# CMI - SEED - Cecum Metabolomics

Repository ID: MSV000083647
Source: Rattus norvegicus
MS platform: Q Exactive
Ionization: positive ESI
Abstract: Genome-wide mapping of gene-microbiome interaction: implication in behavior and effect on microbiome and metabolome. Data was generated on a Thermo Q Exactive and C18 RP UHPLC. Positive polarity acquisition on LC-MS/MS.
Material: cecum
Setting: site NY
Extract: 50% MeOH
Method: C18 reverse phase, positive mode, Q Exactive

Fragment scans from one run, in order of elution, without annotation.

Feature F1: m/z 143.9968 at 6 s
78.9972 ... 3
83.9299 ... 2
84.9376 ... 5
84.9598 ... 100
97.0077 ... 11
102.9481 ... 6
102.9701 ... 18
120.0236 ... 35
120.9810 ... 3
121.9660 ... 7
122.0191 ... 44

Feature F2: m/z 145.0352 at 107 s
84.9597 ... 18
97.0075 ... 9
104.0084 ... 3
121.9663 ... 12
122.0191 ... 100

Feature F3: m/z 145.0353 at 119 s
78.9978 ... 2
84.9597 ... 15
97.0076 ... 8
121.9661 ... 13
122.0192 ... 100

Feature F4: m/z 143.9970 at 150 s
62.9295 ... 3
78.9974 ... 4
84.9598 ... 100
97.0077 ... 16
102.0130 ... 3
102.9706 ... 14
117.0695 ... 2
120.0236 ... 55
120.9808 ... 2
121.0273 ... 2
121.9662 ... 22
122.0193 ... 78

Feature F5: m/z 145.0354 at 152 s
62.9297 ... 4
84.9597 ... 10
97.0076 ... 8
121.9662 ... 16
122.0192 ... 100

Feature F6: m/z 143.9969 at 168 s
60.9868 ... 3
78.9973 ... 8
84.9598 ... 100
97.0075 ... 22
102.0129 ... 8
102.9701 ... 16
117.0698 ... 2
120.0235 ... 64
121.0270 ... 2
121.9658 ... 20
122.0192 ... 79

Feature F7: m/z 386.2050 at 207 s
93.8677 ... 6
181.0430 ... 7
327.9678 ... 7
386.2042 ... 100

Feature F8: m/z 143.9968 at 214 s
60.9580 ... 8
60.9869 ... 2
62.9295 ... 2
78.9972 ... 7
84.9597 ... 70
97.0075 ... 24
102.0131 ... 7
102.9700 ... 12
103.0543 ... 2
103.9558 ... 3
104.0087 ... 2
120.0235 ... 68
121.9661 ... 37
122.0192 ... 100

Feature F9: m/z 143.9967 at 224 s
60.9581 ... 4
60.9868 ... 2
62.9294 ... 9
78.9973 ... 9
79.0180 ... 4
84.9598 ... 74
88.0232 ... 3
97.0076 ... 26
102.0129 ... 3
102.9704 ... 12
103.9555 ... 8
120.0235 ... 72
121.9661 ... 41
122.0192 ... 100

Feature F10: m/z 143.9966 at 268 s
60.9581 ... 9
62.9295 ... 14
78.9969 ... 2
79.0181 ... 14
84.9598 ... 62
88.0232 ... 4
97.0072 ... 19
102.0126 ... 2
102.9705 ... 13
103.0543 ... 2
103.9555 ... 6
120.0234 ... 40
121.9661 ... 73
122.0192 ... 100

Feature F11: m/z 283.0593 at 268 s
61.0146 ... 5
111.0683 ... 6
266.7468 ... 7
283.0598 ... 100

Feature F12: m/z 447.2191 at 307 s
75.0265 ... 26
93.0698 ... 5
240.3024 ... 6
340.8452 ... 6
409.1827 ... 16
411.1961 ... 67
412.2032 ... 8
428.2968 ... 7
429.2081 ... 100
430.2112 ... 24
447.2193 ... 85
